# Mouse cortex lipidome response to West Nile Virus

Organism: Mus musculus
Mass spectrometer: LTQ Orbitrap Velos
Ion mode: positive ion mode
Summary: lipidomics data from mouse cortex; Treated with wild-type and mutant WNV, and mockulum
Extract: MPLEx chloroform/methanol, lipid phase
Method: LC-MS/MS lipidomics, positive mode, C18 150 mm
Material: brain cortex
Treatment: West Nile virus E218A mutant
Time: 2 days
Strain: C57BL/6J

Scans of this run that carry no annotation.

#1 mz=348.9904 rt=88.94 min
99.9605/311;123.0803/566;123.1168/498
133.0856/553;149.0219/667;164.2141/315
184.9848/999;217.1546/328;267.1048/405
288.9824/968;289.1402/432

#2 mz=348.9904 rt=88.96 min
195.0975/236;209.9600/324;214.1919/235
243.1808/259;252.2415/315;253.2935/241
279.3088/245;289.0329/272;290.1577/246
305.1826/473;321.0793/388;330.3224/972
331.2904/999;332.2227/243

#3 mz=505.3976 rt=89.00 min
403.3334/91;417.4212/129;420.2304/126
421.0717/127;431.2995/88;445.3466/228
446.2863/94;447.3903/212;461.3498/114
463.3024/77;469.4686/227;487.4321/999
488.2605/207;497.2182/87

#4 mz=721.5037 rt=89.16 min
183.9856/210;464.2706/232;580.6421/335
591.1901/210;623.4401/579;633.4833/173
636.2434/443;647.5194/241;661.4130/838
662.5546/220;663.4097/390;685.6132/281
703.5427/999;704.5807/500

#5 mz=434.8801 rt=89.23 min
178.0815/62;208.9803/36;210.9452/123
212.8826/38;320.9046/322;322.8522/999
324.9100/354;375.3823/48;416.4570/92
417.3102/108

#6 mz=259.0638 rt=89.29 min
127.1136/256;138.1752/216;157.1003/254
169.1679/253;171.1401/427;177.1325/331
185.0871/309;199.0594/541;213.2213/999
216.2542/231;217.1173/962;230.2245/630
231.1380/273;241.2159/904

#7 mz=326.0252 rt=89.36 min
223.9771/48;224.9779/326;266.0046/434
266.9886/999

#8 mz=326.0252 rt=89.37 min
219.0794/49;237.2816/60;238.0880/82
265.9136/999;266.9789/240;268.2153/59
283.2946/60;284.2201/46;290.2222/74
298.2520/44;303.7231/43;307.1768/180
308.2756/442;309.1920/180

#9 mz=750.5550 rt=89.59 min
364.2760/304;365.3103/198;386.2886/178
390.3566/972;609.5762/999;652.6832/396
676.7285/183;689.7823/161;692.7964/187
705.8883/187;707.5237/565;731.9070/307
732.6547/309;733.6626/237

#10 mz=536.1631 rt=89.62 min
149.0443/684;167.0547/149;221.0835/106
223.0626/101;225.0418/55;281.0500/750
299.0606/999;326.9654/51;341.0159/88
344.9752/254;359.0273/159;415.0348/311
417.8563/65;476.8663/50

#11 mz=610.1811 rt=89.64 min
149.0443/214;167.0549/37;221.0833/333
239.0938/150;281.0508/149;283.2625/119
285.0086/398;299.0606/257;344.9759/51
355.0684/999;400.9838/132;415.0354/95
418.9943/73

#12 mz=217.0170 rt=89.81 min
129.1134/173;134.1475/115;144.9750/107
147.0504/376;155.0760/626;157.0582/999
160.1360/99;171.0574/177;173.1891/279
175.1160/167;176.0154/143;198.1486/139
199.0891/910;200.1375/103
